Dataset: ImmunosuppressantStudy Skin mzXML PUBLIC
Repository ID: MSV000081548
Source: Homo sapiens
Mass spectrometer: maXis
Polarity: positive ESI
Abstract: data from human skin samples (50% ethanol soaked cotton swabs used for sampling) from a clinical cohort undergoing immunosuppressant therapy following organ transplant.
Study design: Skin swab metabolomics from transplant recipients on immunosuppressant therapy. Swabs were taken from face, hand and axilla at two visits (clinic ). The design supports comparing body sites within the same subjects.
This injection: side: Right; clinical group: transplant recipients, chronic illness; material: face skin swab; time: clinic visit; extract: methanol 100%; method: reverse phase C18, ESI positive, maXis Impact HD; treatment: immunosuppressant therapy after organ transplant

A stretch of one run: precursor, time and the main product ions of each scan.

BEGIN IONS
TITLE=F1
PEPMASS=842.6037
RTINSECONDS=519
283.2589 100
233.1725 79
117.0909 70
175.1348 65
331.2048 53
840.5793 42
559.5152 41
505.3467 38
421.2367 36
429.2796 35
491.3399 32
265.1552 30
523.3736 30
447.2973 30
291.2165 29
375.1877 28
447.2737 28
229.1534 28
234.1617 28
337.1136 28
839.5632 28
203.1247 27
305.2003 27
622.4354 27
321.1174 26
389.2166 26
399.2426 26
89.0555 25
186.1243 25
329.2151 25
573.4087 25
649.4023 25
115.0744 25
157.1013 25
456.2860 25
472.3688 25
END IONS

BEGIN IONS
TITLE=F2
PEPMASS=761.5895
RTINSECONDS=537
761.5856 100
759.5293 16
283.2594 15
211.0927 10
181.0829 9
189.1134 8
125.0932 8
551.5057 7
758.5757 7
573.4917 6
759.4915 6
307.1516 6
505.3441 6
123.0414 6
203.0633 6
551.5412 6
239.2358 5
592.3889 5
619.4314 5
702.5111 5
152.1586 5
281.1625 5
321.1958 5
503.2697 5
484.4025 5
506.3539 5
581.7976 5
400.7173 5
405.1705 5
165.0879 5
177.1606 5
201.1328 5
203.1399 5
212.0978 5
239.1201 5
259.2027 5
END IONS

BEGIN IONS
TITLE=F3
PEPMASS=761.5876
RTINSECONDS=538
761.5883 100
283.2581 14
505.3517 11
211.0930 11
759.5343 10
483.3737 9
759.5242 9
149.1351 8
171.1061 8
607.4628 7
411.2096 7
141.0922 7
475.2667 6
101.0733 6
551.5055 6
309.2768 6
757.5948 6
131.0721 6
560.8638 6
758.5844 6
758.5183 6
189.0892 5
484.3731 5
125.0264 5
125.0976 5
239.2353 5
469.3092 5
485.3925 5
269.1913 5
279.2328 5
506.3513 5
121.0986 5
275.1609 5
311.2859 5
126.0640 5
179.1050 5
END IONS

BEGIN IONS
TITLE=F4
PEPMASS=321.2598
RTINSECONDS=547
124.0395 100
125.0430 16
80.0496 7
321.2569 6
319.1697 5
END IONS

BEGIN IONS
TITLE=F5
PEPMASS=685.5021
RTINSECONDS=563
401.2288 100
685.4976 32
402.2365 23
177.0877 13
183.1018 13
429.2610 11
683.4842 10
210.0868 9
348.2224 9
95.0852 9
223.0921 8
259.0422 8
615.8970 8
284.1990 8
151.0722 8
403.2515 8
647.3531 8
245.2280 8
124.0877 8
183.0641 8
347.2272 8
147.0138 7
219.0328 7
369.1982 7
387.2345 7
683.6287 7
181.0852 7
238.9487 7
253.0990 7
86.1090 7
254.1456 7
371.1729 7
398.3843 7
101.0581 7
283.1492 7
295.1512 7
END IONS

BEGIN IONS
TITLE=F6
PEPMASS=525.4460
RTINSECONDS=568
525.4477 100
522.5976 52
523.5978 41
270.3145 8
281.0952 7
242.2865 7
148.0982 6
223.1306 6
397.1487 6
131.0741 6
255.1194 6
163.0698 6
201.1434 6
522.4649 6
281.1334 5
325.1648 5
218.0493 5
239.9734 5
320.2216 5
323.1755 5
352.2035 5
509.3567 5
251.1294 4
277.1460 4
337.1830 4
209.0779 4
522.5186 4
250.2467 4
END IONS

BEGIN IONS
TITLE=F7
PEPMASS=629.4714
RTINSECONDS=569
317.1718 100
629.4749 40
318.1748 25
223.0533 14
381.1955 11
319.1838 10
221.0691 8
352.3194 8
509.2893 8
137.0586 8
315.1082 8
153.0957 7
221.1568 7
228.1080 7
347.2200 7
292.1225 7
324.1536 7
177.1062 7
369.1534 7
400.2224 7
109.0580 7
126.0280 7
128.0616 7
289.1316 7
313.1644 7
345.1910 7
357.0638 7
150.1385 6
295.8889 6
400.9877 6
569.5125 6
317.8721 6
151.1125 6
285.0069 6
287.1592 6
311.2953 6
END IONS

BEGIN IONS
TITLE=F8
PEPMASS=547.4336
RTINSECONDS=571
263.1613 100
264.1618 24
547.4335 23
298.3479 13
253.1403 13
181.0864 10
440.3017 9
235.9617 8
230.1732 8
296.3279 8
253.0548 7
383.3088 7
151.0821 7
224.0898 7
147.0147 7
459.2511 7
82.9617 7
161.0773 7
337.1572 7
305.1270 6
101.0642 6
112.0861 6
155.1107 6
184.1084 6
123.0767 6
125.0107 6
232.0594 6
247.2093 6
179.1042 6
327.2652 6
261.1477 5
217.1138 5
388.1766 5
545.4666 5
265.1017 4
195.0962 4
END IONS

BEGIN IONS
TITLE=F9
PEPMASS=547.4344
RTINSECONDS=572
263.1605 100
298.3497 29
547.4288 24
237.1534 13
375.2244 12
87.9800 11
193.0117 11
215.8381 10
264.1667 10
109.0271 10
191.1157 10
347.2140 10
353.1093 10
491.2245 9
97.0999 9
221.0714 9
148.0888 9
283.0926 9
489.4524 9
438.7906 8
217.1183 8
475.3100 8
511.2022 8
124.0874 8
279.1645 7
545.5853 6
296.3236 6
545.3883 5
END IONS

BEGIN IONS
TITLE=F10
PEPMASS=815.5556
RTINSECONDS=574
283.2621 100
117.0946 14
284.2644 13
239.2435 11
815.5677 10
472.2994 10
184.8931 9
470.3198 9
505.3480 9
648.7971 9
394.2659 8
749.6099 8
227.1322 7
283.2067 7
774.2563 7
249.1089 7
283.3260 7
499.3357 7
748.6221 7
126.8412 7
576.8611 7
729.6514 7
501.2999 7
791.7537 7
419.1963 7
441.2125 7
133.0884 7
283.8908 7
697.6025 7
753.6885 7
793.5366 7
81.0717 6
407.2339 6
177.1555 6
209.0781 6
648.4212 6
END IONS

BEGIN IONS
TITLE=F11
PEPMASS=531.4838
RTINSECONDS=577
531.4850 100
529.4003 16
193.0891 12
255.1182 10
185.8907 10
307.2318 10
157.0863 9
300.8876 9
96.0567 9
369.1770 9
123.0767 8
192.1079 8
293.0734 8
107.9650 8
227.2017 7
475.2758 7
154.9665 7
417.3000 6
529.3582 6
196.0973 5
END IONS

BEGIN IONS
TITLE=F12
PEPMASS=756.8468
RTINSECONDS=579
283.2625 100
284.2673 18
285.2674 14
197.0717 10
131.0308 8
327.2815 8
133.0821 7
311.2831 7
377.2103 7
410.3733 7
458.2779 6
715.4690 6
205.0456 6
655.4156 6
307.2243 6
730.4832 6
109.1038 6
95.0845 5
124.0898 5
151.0745 5
393.2096 5
393.2925 5
123.1207 5
321.9237 5
437.0768 5
438.7980 5
168.1100 5
249.1477 5
447.2607 5
525.2725 5
144.0762 5
404.9612 5
529.2737 5
731.1453 5
181.0920 5
195.1196 5
END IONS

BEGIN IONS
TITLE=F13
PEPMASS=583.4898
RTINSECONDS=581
583.4886 100
123.0389 6
235.1300 5
216.0571 5
337.1949 5
147.0072 4
277.0962 4
281.1752 4
233.0764 4
346.9906 4
223.1365 4
313.1622 4
393.0951 4
411.2047 4
80.9460 4
101.0640 4
137.0946 4
257.1543 4
259.0964 4
299.1382 4
133.0858 4
158.1035 4
158.9635 4
181.0834 4
217.0975 4
208.8875 4
237.1087 4
253.0956 4
263.1640 4
267.1295 4
255.2328 4
283.2598 2
END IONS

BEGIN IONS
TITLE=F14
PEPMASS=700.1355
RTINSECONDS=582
283.2624 100
284.2650 32
377.2126 14
111.0783 12
133.0851 12
698.5687 11
421.2480 11
697.1414 10
331.1828 10
401.2317 9
209.0861 9
361.2385 8
698.4515 8
91.0490 8
165.1256 8
332.2238 8
333.1862 8
485.2944 8
195.1009 8
255.1479 8
272.1789 8
283.1422 8
339.1415 8
177.1076 7
181.0834 7
284.2952 7
327.1399 7
383.2004 7
441.2751 7
507.2823 7
535.4261 7
662.4548 7
275.1669 7
END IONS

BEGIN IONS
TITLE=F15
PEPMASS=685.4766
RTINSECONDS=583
283.2624 100
117.0917 20
233.1742 16
175.1295 16
371.2409 14
429.2785 14
109.0996 14
351.2251 13
347.2119 11
255.2250 11
284.2615 10
331.1794 10
619.4007 10
333.1756 10
380.2380 10
496.3203 10
641.4102 10
200.1224 10
612.4124 10
167.1100 9
437.2977 9
683.4635 9
87.0475 9
176.1349 9
375.2184 9
399.2313 9
377.2478 9
END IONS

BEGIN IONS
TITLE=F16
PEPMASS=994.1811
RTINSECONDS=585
283.2620 100
284.2661 32
377.2170 12
283.2175 9
350.2815 8
169.0826 8
844.0794 7
857.7247 7
994.1893 7
233.1130 7
307.2977 7
641.8187 7
669.4700 7
755.6490 7
174.1042 7
295.2042 7
758.0048 7
148.0086 7
230.9713 7
306.2722 7
425.3042 7
467.2529 7
529.1686 7
623.7300 7
81.0697 6
181.0755 6
195.1587 6
239.2060 6
239.2480 6
289.9246 6
451.8633 6
936.6824 6
189.1519 6
277.1792 6
323.1434 6
443.2730 6
END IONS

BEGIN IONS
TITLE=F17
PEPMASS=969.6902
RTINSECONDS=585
283.2624 100
284.2665 28
285.2672 6
227.1946 5
240.1652 5
449.2510 5
441.2858 4
502.3160 4
967.8047 4
168.0407 4
187.1524 4
643.0806 4
END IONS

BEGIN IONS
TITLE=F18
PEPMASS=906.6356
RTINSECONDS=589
283.2642 100
284.2680 24
377.2199 9
903.6382 7
131.0701 7
285.2721 6
309.1649 6
904.1635 6
903.0453 6
906.6446 5
217.1945 5
269.2508 5
805.5767 5
163.1133 4
895.6008 4
902.8151 4
117.0880 4
455.2990 4
END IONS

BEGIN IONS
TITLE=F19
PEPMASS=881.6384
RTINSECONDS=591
283.2634 100
284.2668 24
823.7932 8
165.0548 7
265.2462 7
421.2438 7
598.4249 6
879.5371 6
327.2948 5
879.6025 5
671.0032 5
786.0207 5
109.1059 5
845.0716 5
133.0876 5
319.1189 5
409.2862 5
311.3028 5
345.9766 5
468.9605 5
99.0892 5
309.2672 5
333.1957 5
413.2642 4
496.2880 4
158.0865 4
432.9290 4
440.2942 4
441.2432 4
504.3146 4
801.5623 4
193.1807 4
233.0772 4
233.1805 4
529.3397 4
117.0964 4
END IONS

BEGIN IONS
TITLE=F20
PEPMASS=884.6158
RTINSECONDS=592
283.2635 100
284.2679 44
884.6161 10
228.2050 8
335.1861 7
265.2451 7
327.2917 7
283.1901 7
311.2912 7
441.2934 7
309.2759 6
426.9169 6
881.6439 6
881.8163 6
133.0834 6
420.2077 6
519.3895 6
197.0948 6
383.2602 6
150.1390 6
288.2764 6
306.1895 6
483.2211 6
177.1122 6
141.1350 6
188.1022 6
165.0548 5
537.3143 5
669.3432 5
880.5931 5
209.0811 5
390.1565 5
785.4736 5
137.0555 5
237.2150 5
320.2155 5
END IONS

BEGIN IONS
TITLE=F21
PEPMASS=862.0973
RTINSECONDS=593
283.2631 100
284.2640 16
285.2637 9
311.2928 9
345.2833 9
307.2191 8
117.0919 8
210.1158 8
233.1438 8
279.1891 8
351.2444 8
419.3055 7
581.4135 7
590.3931 7
186.1270 7
389.2636 7
115.0723 7
137.1299 7
89.0586 7
133.0853 7
327.2487 7
788.7467 7
95.0872 6
821.0681 6
212.0573 6
493.7839 6
659.5583 6
860.1492 6
226.9549 6
499.2998 6
776.5569 6
181.1187 6
219.2174 6
233.1726 6
377.2128 6
468.0461 6
END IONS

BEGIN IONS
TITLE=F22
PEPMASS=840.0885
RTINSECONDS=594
283.2625 100
284.2657 18
415.3499 8
117.0934 8
227.1999 7
133.0856 7
281.2564 7
221.1395 6
233.1773 6
837.6302 6
291.1606 5
717.4695 5
837.8496 5
137.1835 5
317.8817 5
186.1379 4
165.1365 4
755.0866 4
123.1143 4
285.2683 4
109.1027 4
173.1508 4
419.2892 4
463.2589 4
815.5820 4
END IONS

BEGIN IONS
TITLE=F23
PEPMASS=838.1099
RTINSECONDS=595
283.2631 100
284.2692 10
227.1980 10
283.2293 8
177.1085 7
295.1522 6
377.1974 6
175.1322 6
796.7816 6
132.9850 6
186.1216 5
796.0005 5
175.0939 4
197.0802 4
297.9036 4
402.9888 4
475.1819 4
513.2348 4
END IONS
